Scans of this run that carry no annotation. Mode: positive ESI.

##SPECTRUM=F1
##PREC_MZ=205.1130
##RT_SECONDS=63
| ProductMz | int |
| ---: | ---: |
| 91.0766 | 86 |
| 115.0754 | 318 |
| 116.0756 | 63 |
| 117.0792 | 307 |
| 118.0862 | 999 |
| 119.0881 | 60 |
| 130.0841 | 160 |
| 132.0995 | 177 |
| 142.0833 | 223 |
| 143.0906 | 579 |
| 144.0976 | 310 |
| 145.0947 | 35 |
| 146.0780 | 447 |
| 147.0809 | 44 |
| 159.1085 | 100 |
| 170.0753 | 138 |
| 171.0794 | 41 |
| 188.0871 | 65 |
//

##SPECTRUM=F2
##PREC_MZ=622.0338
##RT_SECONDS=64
| ProductMz | int |
| ---: | ---: |
| 245.9509 | 16 |
| 289.9543 | 22 |
| 309.9673 | 14 |
| 311.9620 | 23 |
| 329.9717 | 19 |
| 331.9618 | 34 |
| 333.9630 | 25 |
| 353.9636 | 17 |
| 393.9780 | 51 |
| 413.9848 | 29 |
| 415.9844 | 22 |
| 455.9919 | 33 |
| 475.9997 | 33 |
| 477.9939 | 64 |
| 540.0118 | 139 |
| 541.0086 | 19 |
| 558.0197 | 68 |
| 622.0331 | 999 |
//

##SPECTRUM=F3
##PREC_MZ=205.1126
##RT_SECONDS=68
| ProductMz | int |
| ---: | ---: |
| 91.0761 | 72 |
| 115.0751 | 298 |
| 116.0772 | 60 |
| 117.0795 | 241 |
| 118.0858 | 999 |
| 119.0882 | 65 |
| 130.0837 | 158 |
| 132.0990 | 149 |
| 142.0823 | 239 |
| 143.0909 | 592 |
| 144.0977 | 311 |
| 145.0972 | 28 |
| 146.0775 | 474 |
| 147.0818 | 45 |
| 155.0793 | 37 |
| 159.1089 | 78 |
| 170.0760 | 116 |
| 188.0847 | 43 |
//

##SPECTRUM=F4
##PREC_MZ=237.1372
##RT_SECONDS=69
| ProductMz | int |
| ---: | ---: |
| 103.0762 | 184 |
| 120.1011 | 999 |
| 121.1054 | 110 |
| 166.1017 | 53 |
//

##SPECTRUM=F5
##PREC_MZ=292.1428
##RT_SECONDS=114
| ProductMz | int |
| ---: | ---: |
| 118.0850 | 152 |
| 120.1012 | 86 |
| 130.0848 | 54 |
| 132.0979 | 72 |
| 136.0956 | 107 |
| 142.0805 | 51 |
| 143.0877 | 67 |
| 144.0986 | 253 |
| 146.0773 | 608 |
| 159.1075 | 160 |
| 170.0765 | 53 |
| 188.0851 | 999 |
| 189.0882 | 227 |
//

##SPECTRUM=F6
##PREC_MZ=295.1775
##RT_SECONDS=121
| ProductMz | int |
| ---: | ---: |
| 91.0768 | 178 |
| 92.0814 | 36 |
| 118.0844 | 64 |
| 119.0702 | 430 |
| 136.0940 | 999 |
| 137.0966 | 66 |
//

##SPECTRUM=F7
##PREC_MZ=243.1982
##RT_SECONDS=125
| ProductMz | int |
| ---: | ---: |
| 95.1065 | 55 |
| 102.1124 | 999 |
| 103.1169 | 78 |
| 123.1384 | 212 |
| 128.1292 | 81 |
| 184.1854 | 89 |
//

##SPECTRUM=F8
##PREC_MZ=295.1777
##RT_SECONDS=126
| ProductMz | int |
| ---: | ---: |
| 91.0768 | 196 |
| 107.0689 | 30 |
| 109.0873 | 39 |
| 118.0869 | 45 |
| 119.0695 | 417 |
| 120.0994 | 56 |
| 136.0952 | 999 |
| 137.0976 | 104 |
//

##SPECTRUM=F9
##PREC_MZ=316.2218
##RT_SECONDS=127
| ProductMz | int |
| ---: | ---: |
| 102.1130 | 801 |
| 103.1157 | 52 |
| 114.1128 | 199 |
| 115.0588 | 137 |
| 123.1367 | 182 |
| 128.1255 | 73 |
| 129.1216 | 43 |
| 136.0954 | 44 |
| 159.1289 | 999 |
| 316.2179 | 188 |
//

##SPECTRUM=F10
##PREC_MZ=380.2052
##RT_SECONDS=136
| ProductMz | int |
| ---: | ---: |
| 112.1065 | 64 |
| 130.0700 | 86 |
| 183.1422 | 154 |
| 195.0940 | 45 |
| 200.1645 | 125 |
| 212.1172 | 54 |
| 213.1009 | 137 |
| 227.1252 | 105 |
| 255.1205 | 144 |
| 256.1295 | 41 |
| 272.1456 | 999 |
| 273.1482 | 122 |
| 315.1859 | 474 |
| 316.1828 | 72 |
| 358.1574 | 49 |
| 375.1867 | 322 |
| 376.1861 | 82 |
| 377.1803 | 38 |
//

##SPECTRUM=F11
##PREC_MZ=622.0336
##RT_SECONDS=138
| ProductMz | int |
| ---: | ---: |
| 171.0919 | 22 |
| 243.1394 | 22 |
| 269.9471 | 20 |
| 289.9553 | 21 |
| 291.9515 | 22 |
| 331.9627 | 34 |
| 351.9666 | 38 |
| 393.9749 | 64 |
| 413.9796 | 30 |
| 415.9791 | 33 |
| 455.9917 | 49 |
| 457.9866 | 20 |
| 475.9948 | 38 |
| 477.9915 | 71 |
| 540.0080 | 171 |
| 541.0097 | 22 |
| 558.0192 | 65 |
| 622.0295 | 999 |
//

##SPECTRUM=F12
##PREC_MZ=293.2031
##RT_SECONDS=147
| ProductMz | int |
| ---: | ---: |
| 99.0663 | 79 |
| 101.0439 | 71 |
| 102.1134 | 559 |
| 123.1378 | 226 |
| 128.1270 | 68 |
| 145.0670 | 521 |
| 146.0735 | 36 |
| 202.1219 | 999 |
| 203.1257 | 210 |
| 228.1352 | 122 |
| 284.1957 | 42 |
//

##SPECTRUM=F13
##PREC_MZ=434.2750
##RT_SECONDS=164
| ProductMz | int |
| ---: | ---: |
| 129.1215 | 358 |
| 130.0682 | 224 |
| 147.0952 | 379 |
| 169.1443 | 233 |
| 202.1223 | 137 |
| 216.1475 | 358 |
| 217.1450 | 176 |
| 227.1179 | 224 |
| 244.1413 | 999 |
| 245.1457 | 187 |
| 253.1666 | 170 |
| 256.1770 | 147 |
| 270.1920 | 161 |
| 297.2018 | 219 |
| 315.2125 | 255 |
| 353.2279 | 153 |
| 369.2553 | 124 |
| 428.2904 | 143 |
//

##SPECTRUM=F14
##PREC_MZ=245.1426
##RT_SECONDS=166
| ProductMz | int |
| ---: | ---: |
| 98.0797 | 48 |
| 103.0769 | 123 |
| 112.0468 | 63 |
| 120.1007 | 504 |
| 121.1038 | 51 |
| 126.0980 | 43 |
| 137.0885 | 52 |
| 153.0815 | 116 |
| 154.0914 | 999 |
| 155.0952 | 90 |
| 172.1287 | 170 |
| 217.1500 | 152 |
//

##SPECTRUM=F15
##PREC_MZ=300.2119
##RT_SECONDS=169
| ProductMz | int |
| ---: | ---: |
| 99.0666 | 99 |
| 102.1133 | 511 |
| 103.1148 | 55 |
| 115.0581 | 96 |
| 123.1361 | 177 |
| 128.1256 | 48 |
| 143.1345 | 35 |
| 145.0663 | 383 |
| 159.0813 | 190 |
| 193.1546 | 37 |
| 202.1209 | 999 |
| 203.1265 | 128 |
| 216.1373 | 489 |
| 217.1412 | 67 |
| 228.1310 | 92 |
| 284.1967 | 36 |
//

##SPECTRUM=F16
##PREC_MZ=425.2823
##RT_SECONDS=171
| ProductMz | int |
| ---: | ---: |
| 116.0913 | 94 |
| 120.1017 | 36 |
| 129.1205 | 51 |
| 136.0963 | 36 |
| 169.1488 | 645 |
| 170.1531 | 30 |
| 183.1629 | 473 |
| 184.1632 | 72 |
| 197.1422 | 381 |
| 198.1462 | 74 |
| 211.1579 | 999 |
| 212.1597 | 118 |
| 215.1534 | 145 |
| 310.2209 | 165 |
| 312.1997 | 107 |
| 346.1588 | 27 |
//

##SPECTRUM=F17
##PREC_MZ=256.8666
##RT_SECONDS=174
| ProductMz | int |
| ---: | ---: |
| 95.1100 | 44 |
| 99.0664 | 140 |
| 101.0474 | 80 |
| 102.1139 | 999 |
| 110.0955 | 114 |
| 123.1379 | 283 |
| 128.1278 | 93 |
| 145.0686 | 554 |
| 146.0692 | 50 |
| 184.1848 | 64 |
| 193.1469 | 53 |
| 202.1218 | 726 |
| 203.1259 | 92 |
| 228.1360 | 82 |
//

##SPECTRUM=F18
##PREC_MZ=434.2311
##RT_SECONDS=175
| ProductMz | int |
| ---: | ---: |
| 110.0927 | 799 |
| 129.1219 | 808 |
| 166.0786 | 180 |
| 176.1322 | 370 |
| 202.1223 | 186 |
| 207.1640 | 213 |
| 223.1677 | 193 |
| 226.1322 | 315 |
| 234.1390 | 173 |
| 235.1310 | 151 |
| 244.1388 | 157 |
| 251.1622 | 192 |
| 263.1512 | 999 |
| 264.1503 | 178 |
| 289.1726 | 224 |
| 337.1618 | 188 |
| 351.2584 | 143 |
| 355.1681 | 177 |
//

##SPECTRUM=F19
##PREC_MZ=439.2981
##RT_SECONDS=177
| ProductMz | int |
| ---: | ---: |
| 98.0814 | 35 |
| 116.0922 | 15 |
| 126.0751 | 27 |
| 129.1212 | 14 |
| 183.1638 | 183 |
| 184.1670 | 24 |
| 195.1262 | 26 |
| 211.1574 | 163 |
| 212.1617 | 28 |
| 213.1404 | 12 |
| 229.1676 | 999 |
| 230.1699 | 135 |
| 302.1599 | 12 |
| 326.2152 | 555 |
| 327.2181 | 103 |
| 328.2229 | 13 |
//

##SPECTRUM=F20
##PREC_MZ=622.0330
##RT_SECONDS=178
| ProductMz | int |
| ---: | ---: |
| 269.9481 | 18 |
| 289.9539 | 22 |
| 290.9365 | 17 |
| 291.9413 | 15 |
| 311.9626 | 20 |
| 331.9606 | 29 |
| 351.9677 | 25 |
| 391.9825 | 18 |
| 393.9766 | 45 |
| 413.9817 | 32 |
| 415.9755 | 22 |
| 455.9888 | 56 |
| 475.9971 | 43 |
| 477.9896 | 57 |
| 540.0087 | 172 |
| 541.0134 | 21 |
| 558.0173 | 43 |
| 622.0317 | 999 |
//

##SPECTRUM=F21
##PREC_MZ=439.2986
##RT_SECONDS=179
| ProductMz | int |
| ---: | ---: |
| 98.0814 | 35 |
| 116.0920 | 31 |
| 126.0742 | 25 |
| 183.1643 | 309 |
| 184.1684 | 47 |
| 195.1272 | 24 |
| 211.1576 | 252 |
| 212.1613 | 49 |
| 229.1674 | 999 |
| 230.1692 | 144 |
| 231.1745 | 12 |
| 324.2343 | 18 |
| 326.2156 | 642 |
| 327.2180 | 124 |
| 328.2193 | 17 |
//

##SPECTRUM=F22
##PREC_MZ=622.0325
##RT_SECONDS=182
| ProductMz | int |
| ---: | ---: |
| 155.0974 | 19 |
| 183.1625 | 24 |
| 197.1397 | 24 |
| 289.9543 | 31 |
| 290.9429 | 21 |
| 351.9650 | 31 |
| 373.9717 | 21 |
| 393.9747 | 53 |
| 413.9798 | 42 |
| 415.9723 | 34 |
| 455.9922 | 35 |
| 457.9850 | 23 |
| 475.9987 | 51 |
| 477.9886 | 73 |
| 540.0090 | 194 |
| 541.0079 | 24 |
| 558.0186 | 55 |
| 622.0316 | 999 |
//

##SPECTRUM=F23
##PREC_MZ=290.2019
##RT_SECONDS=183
| ProductMz | int |
| ---: | ---: |
| 99.0645 | 136 |
| 101.0430 | 56 |
| 102.1126 | 322 |
| 110.0941 | 54 |
| 123.1368 | 166 |
| 143.1096 | 81 |
| 145.0673 | 480 |
| 146.0704 | 78 |
| 202.1217 | 999 |
| 203.1233 | 154 |
| 204.1226 | 59 |
| 228.1366 | 139 |
| 245.1624 | 54 |
| 284.1958 | 70 |
//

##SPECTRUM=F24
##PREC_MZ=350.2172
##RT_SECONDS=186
| ProductMz | int |
| ---: | ---: |
| 99.0660 | 53 |
| 102.1118 | 90 |
| 120.1005 | 120 |
| 123.1373 | 79 |
| 130.0861 | 76 |
| 143.1124 | 203 |
| 145.0663 | 378 |
| 156.1184 | 43 |
| 159.0816 | 149 |
| 202.1207 | 999 |
| 203.1231 | 144 |
| 216.1357 | 347 |
| 217.1392 | 60 |
| 227.1486 | 70 |
| 228.1342 | 54 |
| 242.1551 | 48 |
| 245.1588 | 50 |
| 324.2271 | 46 |
//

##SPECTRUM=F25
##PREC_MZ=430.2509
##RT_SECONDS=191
| ProductMz | int |
| ---: | ---: |
| 99.0652 | 32 |
| 102.1117 | 34 |
| 115.0606 | 63 |
| 123.1377 | 48 |
| 159.0816 | 206 |
| 160.0852 | 15 |
| 176.1066 | 16 |
| 216.1362 | 999 |
| 217.1396 | 110 |
| 218.1407 | 12 |
| 242.1512 | 66 |
| 298.2090 | 11 |
| 430.2493 | 19 |
//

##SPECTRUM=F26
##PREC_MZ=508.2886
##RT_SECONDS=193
| ProductMz | int |
| ---: | ---: |
| 120.1013 | 101 |
| 136.0944 | 374 |
| 147.1284 | 71 |
| 155.0991 | 193 |
| 183.1650 | 221 |
| 217.1464 | 245 |
| 229.1674 | 999 |
| 230.1692 | 213 |
| 233.1416 | 122 |
| 240.1820 | 68 |
| 244.1775 | 328 |
| 245.1477 | 102 |
| 249.1718 | 164 |
| 252.1449 | 136 |
| 261.1340 | 110 |
| 337.2305 | 355 |
| 338.2322 | 72 |
| 365.2266 | 142 |
//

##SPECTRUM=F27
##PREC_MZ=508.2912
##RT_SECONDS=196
| ProductMz | int |
| ---: | ---: |
| 120.1011 | 190 |
| 136.0944 | 585 |
| 147.1309 | 128 |
| 155.0982 | 639 |
| 183.1636 | 366 |
| 217.1460 | 539 |
| 226.1665 | 214 |
| 229.1652 | 122 |
| 233.1411 | 321 |
| 240.1827 | 191 |
| 244.1783 | 999 |
| 245.1511 | 169 |
| 252.1458 | 405 |
| 261.1341 | 179 |
| 337.2299 | 967 |
| 338.2342 | 155 |
| 365.2251 | 449 |
| 484.2971 | 121 |
//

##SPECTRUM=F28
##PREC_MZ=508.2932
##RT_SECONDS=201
| ProductMz | int |
| ---: | ---: |
| 120.0999 | 140 |
| 136.0950 | 446 |
| 147.1308 | 102 |
| 155.0988 | 430 |
| 183.1631 | 352 |
| 217.1468 | 658 |
| 226.1678 | 135 |
| 233.1413 | 271 |
| 240.1815 | 177 |
| 244.1785 | 971 |
| 245.1486 | 154 |
| 252.1458 | 375 |
| 261.1351 | 217 |
| 304.7010 | 115 |
| 337.2298 | 999 |
| 338.2332 | 191 |
| 365.2253 | 446 |
| 484.2958 | 107 |
//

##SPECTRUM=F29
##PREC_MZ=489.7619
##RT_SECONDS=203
| ProductMz | int |
| ---: | ---: |
| 118.0895 | 277 |
| 123.1372 | 308 |
| 159.0800 | 165 |
| 169.1474 | 133 |
| 198.0396 | 355 |
| 202.1199 | 902 |
| 203.1247 | 204 |
| 216.1360 | 999 |
| 217.1367 | 240 |
| 250.1643 | 177 |
| 263.1490 | 160 |
| 285.1908 | 240 |
| 312.7235 | 234 |
| 318.1806 | 247 |
| 342.7225 | 247 |
| 343.2257 | 203 |
| 401.2516 | 175 |
| 485.2842 | 225 |
//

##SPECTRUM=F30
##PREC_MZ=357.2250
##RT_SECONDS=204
| ProductMz | int |
| ---: | ---: |
| 95.1068 | 43 |
| 99.0644 | 132 |
| 102.1125 | 140 |
| 115.0594 | 157 |
| 123.1357 | 83 |
| 143.1120 | 171 |
| 145.0677 | 230 |
| 159.0814 | 415 |
| 176.1087 | 48 |
| 197.1432 | 151 |
| 202.1205 | 589 |
| 203.1254 | 63 |
| 216.1365 | 999 |
| 217.1399 | 112 |
| 228.1377 | 69 |
| 242.1488 | 102 |
| 250.1673 | 45 |
| 324.2251 | 107 |
//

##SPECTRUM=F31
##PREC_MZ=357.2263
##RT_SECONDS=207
| ProductMz | int |
| ---: | ---: |
| 99.0654 | 169 |
| 102.1122 | 71 |
| 115.0617 | 132 |
| 123.1376 | 132 |
| 143.1136 | 208 |
| 145.0663 | 292 |
| 156.1166 | 48 |
| 159.0824 | 467 |
| 202.1214 | 720 |
| 203.1269 | 91 |
| 216.1375 | 999 |
| 217.1417 | 142 |
| 227.1496 | 71 |
| 228.1342 | 56 |
| 242.1519 | 107 |
| 245.1615 | 90 |
| 324.2229 | 128 |
| 325.2263 | 66 |
//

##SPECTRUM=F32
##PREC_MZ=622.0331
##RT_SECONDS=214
| ProductMz | int |
| ---: | ---: |
| 233.1783 | 26 |
| 263.1496 | 19 |
| 267.9497 | 24 |
| 269.9517 | 19 |
| 274.9430 | 23 |
| 326.2103 | 21 |
| 331.9591 | 26 |
| 351.9662 | 27 |
| 393.9792 | 72 |
| 413.9831 | 34 |
| 415.9779 | 35 |
| 455.9902 | 36 |
| 457.9843 | 19 |
| 476.0005 | 50 |
| 477.9922 | 85 |
| 540.0074 | 191 |
| 558.0164 | 72 |
| 622.0311 | 999 |
//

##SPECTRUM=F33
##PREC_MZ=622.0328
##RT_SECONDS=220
| ProductMz | int |
| ---: | ---: |
| 120.1003 | 32 |
| 171.0949 | 24 |
| 189.1029 | 21 |
| 233.1743 | 25 |
| 287.9570 | 18 |
| 318.1790 | 22 |
| 331.9594 | 43 |
| 393.9789 | 35 |
| 413.9818 | 36 |
| 415.9755 | 20 |
| 449.2407 | 18 |
| 455.9898 | 47 |
| 475.9964 | 48 |
| 477.9930 | 59 |
| 540.0060 | 190 |
| 541.0051 | 26 |
| 558.0203 | 73 |
| 622.0308 | 999 |
//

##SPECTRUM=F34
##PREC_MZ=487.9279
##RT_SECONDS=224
| ProductMz | int |
| ---: | ---: |
| 116.0916 | 971 |
| 120.1016 | 379 |
| 129.1229 | 699 |
| 136.0934 | 423 |
| 169.1502 | 346 |
| 181.1443 | 230 |
| 197.1425 | 184 |
| 213.1400 | 200 |
| 217.1469 | 571 |
| 226.1676 | 999 |
| 227.1174 | 694 |
| 240.1469 | 324 |
| 245.1390 | 302 |
| 258.1585 | 209 |
| 326.1794 | 202 |
| 371.1996 | 251 |
| 376.1768 | 195 |
| 389.2049 | 290 |
//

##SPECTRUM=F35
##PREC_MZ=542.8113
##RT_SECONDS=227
| ProductMz | int |
| ---: | ---: |
| 119.1018 | 58 |
| 169.1490 | 187 |
| 171.1295 | 54 |
| 197.1421 | 213 |
| 199.1258 | 54 |
| 212.1174 | 42 |
| 213.1039 | 50 |
| 230.1257 | 221 |
| 263.1498 | 999 |
| 264.1540 | 158 |
| 266.1267 | 44 |
| 296.2060 | 235 |
| 297.2074 | 47 |
| 298.1869 | 135 |
| 331.1680 | 122 |
| 360.1986 | 538 |
| 361.2020 | 96 |
| 397.2474 | 50 |
//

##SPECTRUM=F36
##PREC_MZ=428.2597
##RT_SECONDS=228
| ProductMz | int |
| ---: | ---: |
| 169.1489 | 283 |
| 171.1308 | 293 |
| 184.1486 | 248 |
| 197.1429 | 465 |
| 199.1226 | 495 |
| 202.1209 | 347 |
| 263.1494 | 574 |
| 264.1518 | 103 |
| 280.1769 | 260 |
| 284.6952 | 227 |
| 285.1951 | 198 |
| 296.2055 | 438 |
| 298.1869 | 999 |
| 299.1877 | 151 |
| 360.1981 | 98 |
| 369.2556 | 215 |
| 397.2490 | 558 |
| 398.2525 | 139 |
//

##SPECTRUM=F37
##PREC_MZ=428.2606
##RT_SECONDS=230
| ProductMz | int |
| ---: | ---: |
| 123.1386 | 134 |
| 145.0677 | 139 |
| 169.1495 | 383 |
| 171.1282 | 342 |
| 184.1484 | 275 |
| 197.1430 | 410 |
| 199.1237 | 572 |
| 202.1212 | 687 |
| 263.1498 | 555 |
| 280.1751 | 314 |
| 284.6947 | 494 |
| 285.1927 | 322 |
| 296.2070 | 482 |
| 298.1857 | 999 |
| 299.1902 | 188 |
| 369.2581 | 209 |
| 397.2492 | 580 |
| 398.2486 | 130 |
//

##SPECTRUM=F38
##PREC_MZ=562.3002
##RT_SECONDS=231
| ProductMz | int |
| ---: | ---: |
| 120.1001 | 251 |
| 129.1211 | 139 |
| 166.0995 | 77 |
| 169.1504 | 126 |
| 181.1134 | 89 |
| 197.1449 | 121 |
| 209.1042 | 122 |
| 217.1455 | 111 |
| 226.1660 | 337 |
| 245.1378 | 118 |
| 263.1505 | 999 |
| 264.1539 | 139 |
| 274.1618 | 78 |
| 326.1805 | 208 |
| 355.2151 | 104 |
| 373.2295 | 144 |
| 389.2256 | 100 |
| 536.2850 | 169 |
//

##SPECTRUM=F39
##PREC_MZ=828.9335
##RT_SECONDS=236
| ProductMz | int |
| ---: | ---: |
| 115.1068 | 57 |
| 181.1120 | 62 |
| 198.1372 | 61 |
| 209.1063 | 91 |
| 226.1308 | 194 |
| 244.1410 | 429 |
| 245.1424 | 89 |
| 323.1823 | 67 |
| 341.1898 | 999 |
| 342.1929 | 186 |
| 395.2316 | 120 |
| 406.2130 | 82 |
| 434.2079 | 246 |
| 436.2541 | 67 |
| 526.2714 | 105 |
| 531.2604 | 79 |
| 645.3466 | 55 |
| 673.3371 | 117 |
//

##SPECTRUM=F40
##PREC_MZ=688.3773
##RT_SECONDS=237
| ProductMz | int |
| ---: | ---: |
| 116.0913 | 119 |
| 127.1049 | 80 |
| 155.0995 | 154 |
| 169.1492 | 999 |
| 197.1406 | 225 |
| 229.1621 | 98 |
| 241.0960 | 118 |
| 255.1077 | 111 |
| 263.1486 | 79 |
| 292.1374 | 88 |
| 302.1559 | 80 |
| 310.2210 | 82 |
| 338.1413 | 886 |
| 339.1432 | 124 |
| 409.2129 | 512 |
| 437.2057 | 576 |
| 438.2103 | 117 |
| 573.3122 | 88 |
//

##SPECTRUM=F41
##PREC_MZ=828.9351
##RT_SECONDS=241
| ProductMz | int |
| ---: | ---: |
| 115.1076 | 70 |
| 209.1052 | 96 |
| 226.1317 | 204 |
| 244.1416 | 381 |
| 245.1405 | 70 |
| 296.1699 | 58 |
| 323.1819 | 87 |
| 341.1889 | 999 |
| 342.1931 | 156 |
| 395.2336 | 108 |
| 406.2116 | 105 |
| 434.2073 | 253 |
| 435.2077 | 55 |
| 436.2559 | 75 |
| 526.2704 | 110 |
| 531.2576 | 65 |
| 645.3442 | 55 |
| 673.3362 | 113 |
//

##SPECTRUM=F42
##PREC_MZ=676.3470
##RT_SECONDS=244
| ProductMz | int |
| ---: | ---: |
| 120.1011 | 90 |
| 129.1228 | 55 |
| 169.1490 | 72 |
| 181.1121 | 51 |
| 197.1432 | 55 |
| 201.1213 | 73 |
| 209.1057 | 69 |
| 217.1466 | 101 |
| 226.1680 | 225 |
| 229.1158 | 45 |
| 245.1388 | 93 |
| 263.1494 | 999 |
| 264.1539 | 147 |
| 326.1814 | 105 |
| 376.1746 | 118 |
| 389.2250 | 107 |
| 417.2242 | 48 |
| 431.2281 | 43 |
//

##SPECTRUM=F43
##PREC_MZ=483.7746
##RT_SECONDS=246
| ProductMz | int |
| ---: | ---: |
| 140.0895 | 90 |
| 169.1508 | 620 |
| 197.1439 | 541 |
| 263.1515 | 999 |
| 264.1505 | 158 |
| 292.1402 | 121 |
| 294.1924 | 128 |
| 296.2074 | 581 |
| 297.2090 | 115 |
| 310.1492 | 246 |
| 360.1997 | 336 |
| 361.2024 | 121 |
| 367.2777 | 97 |
| 381.2204 | 272 |
| 393.2566 | 172 |
| 395.2726 | 306 |
| 396.2776 | 97 |
| 409.2141 | 221 |
//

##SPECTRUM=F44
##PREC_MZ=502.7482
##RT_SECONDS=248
| ProductMz | int |
| ---: | ---: |
| 120.1023 | 362 |
| 287.1503 | 371 |
| 309.1634 | 285 |
| 323.1770 | 439 |
| 323.6781 | 198 |
| 349.6703 | 260 |
| 358.6762 | 451 |
| 359.1807 | 193 |
| 371.6865 | 198 |
| 396.7105 | 176 |
| 398.1989 | 167 |
| 407.2017 | 999 |
| 407.7030 | 387 |
| 420.2018 | 331 |
| 429.2128 | 843 |
| 429.7159 | 444 |
| 430.2215 | 167 |
| 502.7441 | 174 |
//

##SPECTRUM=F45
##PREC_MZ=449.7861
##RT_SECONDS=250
| ProductMz | int |
| ---: | ---: |
| 112.1089 | 138 |
| 142.1161 | 109 |
| 155.1007 | 91 |
| 157.1257 | 84 |
| 169.1251 | 274 |
| 183.1663 | 140 |
| 186.1523 | 89 |
| 197.1172 | 254 |
| 214.1429 | 376 |
| 215.1479 | 56 |
| 217.1469 | 104 |
| 231.1837 | 102 |
| 311.1911 | 114 |
| 413.2344 | 295 |
| 414.2396 | 93 |
| 430.2610 | 999 |
| 431.2627 | 279 |
| 441.2280 | 165 |
//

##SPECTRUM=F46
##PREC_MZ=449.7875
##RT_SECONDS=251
| ProductMz | int |
| ---: | ---: |
| 112.1072 | 119 |
| 142.1166 | 92 |
| 155.0991 | 87 |
| 156.1125 | 101 |
| 157.1252 | 62 |
| 169.1247 | 254 |
| 183.1630 | 141 |
| 197.1170 | 272 |
| 214.1438 | 326 |
| 217.1460 | 134 |
| 231.1819 | 67 |
| 245.1416 | 59 |
| 311.1908 | 120 |
| 413.2349 | 275 |
| 414.2410 | 76 |
| 430.2588 | 999 |
| 431.2596 | 225 |
| 441.2277 | 115 |
//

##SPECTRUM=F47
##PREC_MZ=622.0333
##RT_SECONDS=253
| ProductMz | int |
| ---: | ---: |
| 245.9465 | 18 |
| 263.1484 | 14 |
| 269.9496 | 18 |
| 289.9507 | 26 |
| 290.9357 | 16 |
| 331.9641 | 36 |
| 351.9641 | 24 |
| 393.9755 | 52 |
| 411.9806 | 15 |
| 413.9766 | 32 |
| 415.9764 | 33 |
| 455.9895 | 37 |
| 475.9927 | 42 |
| 477.9891 | 76 |
| 540.0065 | 197 |
| 541.0056 | 22 |
| 558.0164 | 48 |
| 622.0281 | 999 |
//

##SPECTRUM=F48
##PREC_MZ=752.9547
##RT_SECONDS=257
| ProductMz | int |
| ---: | ---: |
| 126.0742 | 28 |
| 169.1501 | 31 |
| 183.1651 | 34 |
| 195.1265 | 39 |
| 197.1424 | 38 |
| 211.1567 | 50 |
| 263.1504 | 673 |
| 264.1527 | 107 |
| 296.2071 | 27 |
| 308.2058 | 52 |
| 360.1993 | 999 |
| 361.2021 | 233 |
| 362.2045 | 31 |
| 391.2400 | 24 |
| 409.2476 | 30 |
| 537.3066 | 24 |
| 638.3495 | 52 |
| 751.4387 | 36 |
//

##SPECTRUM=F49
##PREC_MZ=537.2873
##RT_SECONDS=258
| ProductMz | int |
| ---: | ---: |
| 120.0998 | 185 |
| 129.1209 | 385 |
| 136.0939 | 211 |
| 169.1493 | 313 |
| 195.1264 | 142 |
| 197.1427 | 146 |
| 215.1345 | 128 |
| 217.1449 | 251 |
| 226.1654 | 508 |
| 240.1465 | 230 |
| 245.1396 | 224 |
| 258.1546 | 138 |
| 263.1491 | 999 |
| 264.1531 | 185 |
| 326.1797 | 197 |
| 371.1943 | 123 |
| 389.1994 | 153 |
| 502.2627 | 96 |
//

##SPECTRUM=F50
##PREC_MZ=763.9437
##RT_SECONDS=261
| ProductMz | int |
| ---: | ---: |
| 126.0731 | 39 |
| 183.1641 | 107 |
| 195.1247 | 48 |
| 211.1571 | 130 |
| 212.1543 | 22 |
| 263.1484 | 523 |
| 264.1509 | 74 |
| 308.2076 | 64 |
| 360.1972 | 999 |
| 361.2003 | 186 |
| 362.2048 | 19 |
| 382.1808 | 37 |
| 478.2689 | 27 |
| 527.7994 | 48 |
| 659.3605 | 22 |
| 707.3941 | 175 |
| 707.8939 | 90 |
| 708.3988 | 49 |
//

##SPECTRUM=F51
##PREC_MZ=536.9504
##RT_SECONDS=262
| ProductMz | int |
| ---: | ---: |
| 120.1015 | 147 |
| 129.1218 | 303 |
| 136.0943 | 134 |
| 169.1479 | 197 |
| 195.1240 | 89 |
| 197.1414 | 101 |
| 217.1471 | 242 |
| 226.1678 | 374 |
| 227.1680 | 95 |
| 240.1473 | 224 |
| 241.1302 | 115 |
| 245.1402 | 203 |
| 263.1505 | 999 |
| 264.1539 | 180 |
| 326.1809 | 146 |
| 355.2037 | 100 |
| 371.1925 | 99 |
| 389.1973 | 264 |
//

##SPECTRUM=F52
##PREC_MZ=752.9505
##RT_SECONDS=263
| ProductMz | int |
| ---: | ---: |
| 126.0771 | 20 |
| 183.1629 | 27 |
| 195.1270 | 24 |
| 197.1427 | 29 |
| 211.1579 | 46 |
| 263.1497 | 609 |
| 264.1513 | 96 |
| 296.2050 | 27 |
| 308.2040 | 49 |
| 360.1985 | 999 |
| 361.2018 | 222 |
| 362.2043 | 25 |
| 409.2477 | 41 |
| 537.3093 | 27 |
| 620.3453 | 19 |
| 638.3491 | 37 |
| 639.3593 | 20 |
| 751.4342 | 23 |
//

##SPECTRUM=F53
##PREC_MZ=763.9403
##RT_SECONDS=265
| ProductMz | int |
| ---: | ---: |
| 126.0768 | 40 |
| 167.1344 | 26 |
| 183.1651 | 88 |
| 195.1262 | 39 |
| 197.1358 | 26 |
| 211.1562 | 140 |
| 212.1620 | 30 |
| 263.1508 | 460 |
| 264.1532 | 62 |
| 308.2020 | 52 |
| 360.1977 | 999 |
| 361.1998 | 241 |
| 382.1810 | 65 |
| 409.2517 | 37 |
| 707.3958 | 188 |
| 707.8994 | 104 |
| 708.4066 | 44 |
//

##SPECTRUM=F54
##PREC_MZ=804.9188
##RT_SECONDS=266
| ProductMz | int |
| ---: | ---: |
| 129.1215 | 109 |
| 166.1013 | 45 |
| 181.1138 | 45 |
| 209.1042 | 50 |
| 226.1680 | 152 |
| 240.1452 | 89 |
| 245.1388 | 72 |
| 258.1546 | 57 |
| 263.1494 | 999 |
| 264.1545 | 145 |
| 326.1791 | 69 |
| 360.1984 | 49 |
| 371.1834 | 101 |
| 374.1743 | 77 |
| 389.1921 | 145 |
| 390.1967 | 40 |
| 392.1839 | 59 |
| 633.3198 | 58 |
//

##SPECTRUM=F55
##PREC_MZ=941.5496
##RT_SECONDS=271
| ProductMz | int |
| ---: | ---: |
| 136.0944 | 300 |
| 169.1488 | 160 |
| 181.1129 | 170 |
| 183.1652 | 105 |
| 197.1424 | 111 |
| 211.1578 | 192 |
| 231.1831 | 157 |
| 258.1166 | 97 |
| 275.1123 | 187 |
| 292.1379 | 999 |
| 293.1391 | 149 |
| 310.2205 | 138 |
| 324.2365 | 120 |
| 421.1768 | 605 |
| 422.1744 | 158 |
| 441.3107 | 284 |
| 617.2943 | 123 |
| 730.3772 | 106 |
//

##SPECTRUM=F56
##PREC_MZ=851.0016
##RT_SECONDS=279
| ProductMz | int |
| ---: | ---: |
| 169.1502 | 622 |
| 183.1637 | 226 |
| 197.1419 | 119 |
| 211.1582 | 329 |
| 231.1834 | 504 |
| 324.2351 | 165 |
| 338.1426 | 595 |
| 339.1450 | 111 |
| 409.2132 | 590 |
| 410.2196 | 140 |
| 437.2077 | 999 |
| 438.2092 | 231 |
| 441.3111 | 329 |
| 461.2728 | 109 |
| 517.8144 | 102 |
| 550.2878 | 317 |
| 551.2903 | 95 |
| 607.3085 | 129 |
//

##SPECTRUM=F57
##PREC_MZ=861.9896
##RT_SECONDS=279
| ProductMz | int |
| ---: | ---: |
| 169.1495 | 469 |
| 183.1641 | 156 |
| 211.1583 | 131 |
| 231.1835 | 332 |
| 324.2339 | 105 |
| 338.1429 | 284 |
| 409.2135 | 260 |
| 437.2074 | 469 |
| 438.2112 | 125 |
| 441.3105 | 175 |
| 500.2912 | 201 |
| 550.2905 | 124 |
| 649.8168 | 195 |
| 650.3187 | 138 |
| 754.8865 | 143 |
| 755.3937 | 116 |
| 812.4497 | 102 |
| 861.9888 | 999 |
//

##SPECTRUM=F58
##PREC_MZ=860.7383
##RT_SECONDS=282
| ProductMz | int |
| ---: | ---: |
| 169.1496 | 784 |
| 183.1654 | 283 |
| 197.1419 | 194 |
| 211.1587 | 232 |
| 231.1830 | 584 |
| 324.2343 | 192 |
| 338.1422 | 603 |
| 409.2123 | 583 |
| 437.2075 | 999 |
| 438.2090 | 270 |
| 441.3123 | 377 |
| 500.2886 | 175 |
| 550.2875 | 260 |
| 649.8150 | 247 |
| 740.8903 | 154 |
| 741.9414 | 186 |
| 754.8879 | 188 |
| 755.3853 | 192 |
//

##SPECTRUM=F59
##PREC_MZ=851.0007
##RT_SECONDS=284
| ProductMz | int |
| ---: | ---: |
| 169.1495 | 568 |
| 183.1637 | 237 |
| 197.1441 | 135 |
| 211.1585 | 332 |
| 231.1827 | 499 |
| 324.2357 | 191 |
| 338.1418 | 525 |
| 339.1421 | 95 |
| 409.2136 | 576 |
| 410.2207 | 147 |
| 437.2073 | 999 |
| 438.2091 | 200 |
| 441.3115 | 344 |
| 442.3114 | 83 |
| 461.2756 | 103 |
| 550.2887 | 267 |
| 551.2907 | 100 |
| 607.3090 | 105 |
//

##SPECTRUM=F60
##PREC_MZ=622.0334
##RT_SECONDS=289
| ProductMz | int |
| ---: | ---: |
| 189.1008 | 16 |
| 269.9482 | 16 |
| 287.9579 | 23 |
| 289.9587 | 18 |
| 290.9432 | 17 |
| 329.9704 | 18 |
| 331.9644 | 40 |
| 351.9715 | 20 |
| 393.9782 | 64 |
| 413.9820 | 24 |
| 415.9771 | 27 |
| 455.9946 | 34 |
| 475.9972 | 39 |
| 477.9892 | 60 |
| 540.0082 | 164 |
| 541.0041 | 19 |
| 558.0163 | 58 |
| 622.0304 | 999 |
//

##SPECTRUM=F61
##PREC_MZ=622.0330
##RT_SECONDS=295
| ProductMz | int |
| ---: | ---: |
| 287.9609 | 16 |
| 289.9522 | 19 |
| 292.9334 | 15 |
| 309.9542 | 14 |
| 311.9569 | 14 |
| 331.9663 | 27 |
| 351.9665 | 16 |
| 352.9517 | 15 |
| 391.9821 | 14 |
| 393.9749 | 46 |
| 413.9818 | 35 |
| 415.9760 | 33 |
| 455.9926 | 29 |
| 476.0006 | 42 |
| 477.9888 | 80 |
| 540.0056 | 193 |
| 558.0190 | 44 |
| 622.0297 | 999 |
//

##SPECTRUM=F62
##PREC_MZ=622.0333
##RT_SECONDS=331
| ProductMz | int |
| ---: | ---: |
| 126.0122 | 18 |
| 269.9467 | 22 |
| 287.9577 | 18 |
| 289.9529 | 24 |
| 311.9521 | 21 |
| 329.9661 | 20 |
| 331.9660 | 37 |
| 351.9679 | 19 |
| 393.9791 | 49 |
| 413.9801 | 32 |
| 415.9765 | 32 |
| 455.9891 | 38 |
| 475.9947 | 50 |
| 477.9887 | 65 |
| 540.0072 | 175 |
| 541.0098 | 25 |
| 558.0211 | 68 |
| 622.0304 | 999 |
//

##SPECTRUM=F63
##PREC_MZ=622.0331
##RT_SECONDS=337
| ProductMz | int |
| ---: | ---: |
| 229.9362 | 15 |
| 287.9601 | 19 |
| 289.9541 | 26 |
| 290.9365 | 15 |
| 311.9586 | 16 |
| 331.9614 | 39 |
| 333.9536 | 17 |
| 351.9641 | 29 |
| 393.9756 | 52 |
| 413.9804 | 37 |
| 415.9763 | 20 |
| 455.9916 | 31 |
| 475.9962 | 44 |
| 477.9896 | 78 |
| 540.0048 | 199 |
| 541.0085 | 18 |
| 558.0182 | 63 |
| 622.0300 | 999 |
//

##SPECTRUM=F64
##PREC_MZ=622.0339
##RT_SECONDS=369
| ProductMz | int |
| ---: | ---: |
| 267.9500 | 17 |
| 269.9493 | 17 |
| 274.9401 | 22 |
| 289.9546 | 24 |
| 290.9364 | 16 |
| 329.9653 | 20 |
| 331.9589 | 35 |
| 351.9718 | 18 |
| 393.9772 | 42 |
| 413.9803 | 30 |
| 415.9774 | 17 |
| 455.9900 | 46 |
| 475.9973 | 40 |
| 477.9921 | 72 |
| 540.0071 | 165 |
| 541.0091 | 22 |
| 558.0153 | 89 |
| 622.0302 | 999 |
//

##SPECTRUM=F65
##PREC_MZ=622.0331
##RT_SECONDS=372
| ProductMz | int |
| ---: | ---: |
| 269.9509 | 18 |
| 287.9563 | 20 |
| 289.9500 | 26 |
| 290.9393 | 19 |
| 331.9616 | 45 |
| 349.9696 | 17 |
| 351.9675 | 32 |
| 353.9613 | 22 |
| 393.9757 | 32 |
| 413.9778 | 47 |
| 415.9835 | 24 |
| 455.9928 | 24 |
| 475.9935 | 41 |
| 477.9893 | 71 |
| 540.0078 | 165 |
| 541.0113 | 32 |
| 558.0156 | 43 |
| 622.0298 | 999 |
//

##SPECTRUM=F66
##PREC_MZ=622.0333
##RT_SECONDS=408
| ProductMz | int |
| ---: | ---: |
| 274.9420 | 20 |
| 287.9592 | 20 |
| 292.9359 | 17 |
| 331.9640 | 37 |
| 333.9521 | 23 |
| 351.9660 | 18 |
| 352.9526 | 18 |
| 373.9699 | 21 |
| 393.9756 | 44 |
| 413.9803 | 34 |
| 415.9753 | 20 |
| 455.9922 | 42 |
| 475.9971 | 38 |
| 477.9927 | 74 |
| 540.0060 | 204 |
| 541.0090 | 29 |
| 558.0195 | 60 |
| 622.0299 | 999 |
//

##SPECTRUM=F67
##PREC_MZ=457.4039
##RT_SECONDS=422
| ProductMz | int |
| ---: | ---: |
| 112.0980 | 48 |
| 116.0914 | 240 |
| 158.0993 | 143 |
| 217.1643 | 44 |
| 380.3220 | 364 |
| 381.3241 | 112 |
| 398.3321 | 740 |
| 399.3330 | 195 |
| 457.4031 | 999 |
//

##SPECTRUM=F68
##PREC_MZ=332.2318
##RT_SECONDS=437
| ProductMz | int |
| ---: | ---: |
| 230.1635 | 35 |
| 244.1811 | 44 |
| 258.1636 | 60 |
| 270.1945 | 66 |
| 271.2019 | 64 |
| 286.2254 | 555 |
| 287.2269 | 107 |
| 314.2193 | 999 |
| 315.2233 | 388 |
| 332.2278 | 207 |
//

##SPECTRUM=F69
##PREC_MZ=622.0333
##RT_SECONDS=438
| ProductMz | int |
| ---: | ---: |
| 269.9461 | 17 |
| 274.9412 | 19 |
| 287.9542 | 19 |
| 289.9531 | 21 |
| 290.9426 | 16 |
| 309.9618 | 24 |
| 331.9648 | 37 |
| 351.9700 | 19 |
| 393.9745 | 43 |
| 413.9762 | 24 |
| 415.9768 | 33 |
| 455.9845 | 45 |
| 475.9913 | 42 |
| 477.9890 | 75 |
| 540.0079 | 163 |
| 541.0076 | 23 |
| 558.0157 | 54 |
| 622.0277 | 999 |
//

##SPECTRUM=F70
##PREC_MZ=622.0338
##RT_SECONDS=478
| ProductMz | int |
| ---: | ---: |
| 287.9543 | 16 |
| 289.9520 | 25 |
| 292.9341 | 15 |
| 331.9587 | 31 |
| 333.9523 | 14 |
| 349.1782 | 19 |
| 351.9704 | 20 |
| 393.9720 | 44 |
| 413.9775 | 25 |
| 415.9773 | 25 |
| 455.9921 | 45 |
| 457.9811 | 19 |
| 475.9932 | 33 |
| 477.9890 | 79 |
| 540.0089 | 158 |
| 541.0027 | 26 |
| 558.0147 | 47 |
| 622.0286 | 999 |
//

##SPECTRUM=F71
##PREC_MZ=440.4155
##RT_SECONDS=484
| ProductMz | int |
| ---: | ---: |
| 102.1134 | 80 |
| 184.1834 | 10 |
| 282.2900 | 15 |
| 283.2730 | 688 |
| 284.2752 | 156 |
| 285.2789 | 16 |
| 300.2993 | 174 |
| 301.2997 | 42 |
| 340.3279 | 999 |
| 341.3316 | 233 |
| 342.3331 | 24 |
| 366.3437 | 25 |
| 384.3513 | 20 |
| 440.4110 | 242 |
//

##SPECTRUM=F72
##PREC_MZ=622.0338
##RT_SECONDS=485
| ProductMz | int |
| ---: | ---: |
| 126.0122 | 18 |
| 269.9543 | 28 |
| 274.9447 | 17 |
| 289.9562 | 29 |
| 297.2519 | 34 |
| 331.9630 | 26 |
| 349.1899 | 23 |
| 393.9765 | 42 |
| 413.9813 | 24 |
| 415.9807 | 20 |
| 455.9917 | 32 |
| 475.9988 | 50 |
| 477.9883 | 60 |
| 478.9895 | 19 |
| 540.0071 | 204 |
| 541.0026 | 17 |
| 558.0209 | 64 |
| 622.0298 | 999 |
//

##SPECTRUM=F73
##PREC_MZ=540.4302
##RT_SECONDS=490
| ProductMz | int |
| ---: | ---: |
| 95.1096 | 12 |
| 102.1131 | 63 |
| 123.1369 | 59 |
| 283.2726 | 403 |
| 284.2766 | 83 |
| 285.2791 | 13 |
| 300.2964 | 38 |
| 340.3281 | 999 |
| 341.3315 | 240 |
| 342.3349 | 19 |
| 366.3451 | 43 |
| 367.3446 | 12 |
| 540.4268 | 63 |
//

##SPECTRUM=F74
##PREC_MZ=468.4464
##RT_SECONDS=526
| ProductMz | int |
| ---: | ---: |
| 102.1129 | 56 |
| 123.1368 | 19 |
| 311.3020 | 558 |
| 312.3070 | 94 |
| 328.3264 | 140 |
| 329.3322 | 21 |
| 368.3578 | 999 |
| 369.3626 | 239 |
| 370.3672 | 26 |
| 394.3772 | 20 |
| 412.3807 | 22 |
| 468.4416 | 220 |
//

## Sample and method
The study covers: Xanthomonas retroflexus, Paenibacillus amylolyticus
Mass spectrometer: microTOF LC
Study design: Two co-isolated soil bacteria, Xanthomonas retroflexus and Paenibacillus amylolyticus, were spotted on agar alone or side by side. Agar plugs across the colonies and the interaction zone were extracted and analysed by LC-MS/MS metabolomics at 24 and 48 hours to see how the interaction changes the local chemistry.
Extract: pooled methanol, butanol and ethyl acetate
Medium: 50% tryptic soy agar
Time: 24 h
Project: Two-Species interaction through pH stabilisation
